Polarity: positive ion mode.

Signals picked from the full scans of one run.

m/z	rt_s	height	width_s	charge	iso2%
829.092	141	4.4e3	2	3	-
498.463	141	4.3e3	3	-	-
631.561	141	4.2e3	3	2	-
505.651	141	3.9e3	3	-	-
590.313	141	1.5e4	3	-	-
279.092	141	6.3e3	14	-	-
416.247	141	4.5e3	3	2	-
590.060	142	9.8e3	3	2	-
640.086	142	5.0e3	3	-	-
566.887	142	4.7e3	2	-	-
708.106	142	4.5e3	3	2	-
590.813	142	4.0e3	3	-	-
472.451	142	4.0e3	3	-	-
708.356	142	7.5e3	3	-	-
639.835	142	5.2e3	2	2	-
472.249	142	3.8e3	3	-	-
734.300	142	2.8e4	2	1	11
386.630	142	2.1e4	2	2	-
231.910	142	4.2e3	3	-	-
405.602	143	4.6e3	2	2	-
577.262	143	2.3e4	2	1	-
475.253	143	2.2e4	3	2	-
475.505	143	2.2e4	2	-	-
633.334	143	1.9e4	2	3	-
441.332	143	8.1e3	2	1	-
484.741	143	6.8e3	2	2	-
476.005	143	5.2e3	2	-	-
645.983	143	4.2e3	3	3	-
658.837	143	7.8e3	3	2	-
484.992	143	5.8e3	3	-	-
272.936	143	7.2e3	5	-	-
435.233	143	4.0e3	3	-	-
507.516	144	3.7e3	3	2	-
448.251	144	8.6e3	2	-	-
459.242	144	7.1e3	2	2	-
443.236	144	6.8e3	3	2	-
456.234	144	6.7e3	3	2	-
590.648	144	6.3e3	2	3	-
443.491	144	5.3e3	3	-	-
509.605	144	5.1e3	2	3	-
873.513	144	4.4e3	2	1	-
304.491	144	3.9e3	2	-	-
419.895	144	3.7e3	3	3	-
488.727	145	3.9e3	3	2	-
261.143	145	1.6e4	2	-	-
561.284	145	7.3e3	3	2	-
590.301	145	6.5e3	3	2	-
572.282	145	4.1e3	3	2	-
411.811	145	3.8e3	2	-	-
442.557	146	1.2e4	2	3	-
547.622	146	1.1e4	2	-	-
718.307	146	6.9e3	2	1	-
378.631	146	5.3e3	2	2	-
339.163	146	4.3e3	2	-	-
487.257	146	4.5e3	3	2	-
305.156	146	3.4e4	2	1	-
283.175	146	1.3e4	2	1	-
533.864	146	8.2e3	2	-	-
667.078	146	7.9e3	3	2	-
534.065	146	6.5e3	2	-	-
533.665	146	6.4e3	3	-	-
487.508	146	4.3e3	3	-	-
534.264	146	3.8e3	2	-	-
686.316	147	1.5e4	2	1	11
239.966	147	7.9e3	8	-	-
362.634	147	7.5e3	2	2	-
666.827	147	6.1e3	3	2	-
422.755	147	4.1e3	3	2	-
155.154	147	1.7e4	2	1	-
316.211	147	7.8e3	2	1	-
231.907	147	4.7e3	6	-	-
504.933	147	3.8e3	3	-	-
118.122	148	5.9e3	7	-	-
547.949	148	1.2e4	3	3	-
169.046	148	6.5e3	65	-	-
434.875	148	4.6e3	2	3	-
470.721	149	4.8e3	2	2	-
491.756	149	4.2e3	2	2	-
301.118	149	1.3e4	3	1	6
165.045	149	4.1e3	135	-	-
384.770	149	9.8e3	2	2	-
477.560	149	5.1e3	2	3	-
772.369	149	4.1e3	4	2	-
520.241	150	1.5e4	3	3	-
760.880	150	1.5e4	3	2	-
174.021	150	6.1e3	2	-	-
505.265	150	5.8e3	3	3	-
779.855	150	7.2e3	3	2	-
771.870	150	5.0e3	3	2	-
197.172	150	1.1e4	207	-	-
268.656	150	9.6e3	2	-	-
247.144	151	1.9e4	2	1	-
285.100	151	1.8e4	2	-	-
210.052	151	6.0e3	2	-	-
146.059	151	4.2e3	2	-	-
398.198	151	4.0e4	2	-	-
198.941	151	1.5e4	1	-	-
318.878	151	1.2e4	1	-	-
188.919	151	1.1e4	1	-	-
280.100	151	9.7e3	2	-	-
